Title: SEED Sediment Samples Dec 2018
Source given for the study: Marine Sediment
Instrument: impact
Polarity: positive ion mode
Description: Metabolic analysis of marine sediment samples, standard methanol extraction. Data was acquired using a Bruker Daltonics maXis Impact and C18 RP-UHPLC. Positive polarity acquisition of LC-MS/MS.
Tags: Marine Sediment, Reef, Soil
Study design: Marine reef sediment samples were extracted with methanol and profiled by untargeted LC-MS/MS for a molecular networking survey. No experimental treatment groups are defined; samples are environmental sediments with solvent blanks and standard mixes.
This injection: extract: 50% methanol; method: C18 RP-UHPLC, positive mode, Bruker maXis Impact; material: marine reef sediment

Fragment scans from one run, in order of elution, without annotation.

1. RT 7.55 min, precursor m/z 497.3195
```
m/z 90.978 intensité 10
m/z 158.965 intensité 5
m/z 226.952 intensité 10
m/z 497.320 intensité 100
```

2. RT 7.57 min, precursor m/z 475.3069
```
m/z 90.979 intensité 4
m/z 200.954 intensité 6
m/z 475.306 intensité 100
```

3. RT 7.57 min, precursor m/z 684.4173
```
m/z 109.100 intensité 1
m/z 133.084 intensité 1
m/z 177.113 intensité 2
m/z 226.952 intensité 2
m/z 255.231 intensité 9
m/z 307.266 intensité 5
m/z 308.262 intensité 2
m/z 309.275 intensité 2
m/z 507.277 intensité 2
m/z 508.274 intensité 2
m/z 618.384 intensité 2
m/z 665.394 intensité 1
m/z 665.715 intensité 2
m/z 684.416 intensité 100
```

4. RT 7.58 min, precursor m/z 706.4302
```
m/z 81.070 intensité 2
m/z 133.086 intensité 3
m/z 158.965 intensité 2
m/z 226.954 intensité 4
m/z 307.265 intensité 2
m/z 507.282 intensité 2
m/z 640.390 intensité 2
m/z 640.897 intensité 4
m/z 644.000 intensité 2
m/z 680.741 intensité 1
m/z 703.451 intensité 2
m/z 706.430 intensité 100
```

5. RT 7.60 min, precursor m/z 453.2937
```
m/z 453.295 intensité 100
```

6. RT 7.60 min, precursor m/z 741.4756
```
m/z 170.088 intensité 1
m/z 200.953 intensité 4
m/z 257.230 intensité 1
m/z 264.933 intensité 2
m/z 307.267 intensité 1
m/z 640.390 intensité 2
m/z 706.429 intensité 3
m/z 706.925 intensité 4
m/z 738.445 intensité 2
m/z 741.477 intensité 100
```

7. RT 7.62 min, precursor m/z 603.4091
```
m/z 599.404 intensité 1
m/z 600.418 intensité 12
m/z 601.419 intensité 4
m/z 603.408 intensité 100
```

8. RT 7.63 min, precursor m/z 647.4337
```
m/z 305.245 intensité 3
m/z 643.445 intensité 3
m/z 644.009 intensité 2
m/z 644.444 intensité 21
m/z 645.399 intensité 4
m/z 645.449 intensité 6
m/z 645.911 intensité 2
m/z 647.434 intensité 100
```

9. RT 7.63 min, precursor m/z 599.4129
```
m/z 64.979 intensité 1
m/z 132.985 intensité 1
m/z 133.086 intensité 1
m/z 200.951 intensité 2
m/z 255.236 intensité 3
m/z 256.242 intensité 1
m/z 283.264 intensité 1
m/z 305.158 intensité 1
m/z 326.895 intensité 1
m/z 375.202 intensité 1
m/z 573.673 intensité 1
m/z 596.361 intensité 2
m/z 596.867 intensité 2
m/z 599.413 intensité 100
```

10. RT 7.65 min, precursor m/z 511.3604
```
m/z 217.105 intensité 1
m/z 255.229 intensité 1
m/z 511.361 intensité 100
```

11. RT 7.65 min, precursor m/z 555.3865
```
m/z 158.965 intensité 1
m/z 216.922 intensité 1
m/z 226.951 intensité 2
m/z 255.232 intensité 1
m/z 261.138 intensité 1
m/z 552.339 intensité 1
m/z 552.838 intensité 1
m/z 555.388 intensité 100
```

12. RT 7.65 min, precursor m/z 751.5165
```
m/z 750.453 intensité 2
m/z 750.955 intensité 1
m/z 751.519 intensité 100
```
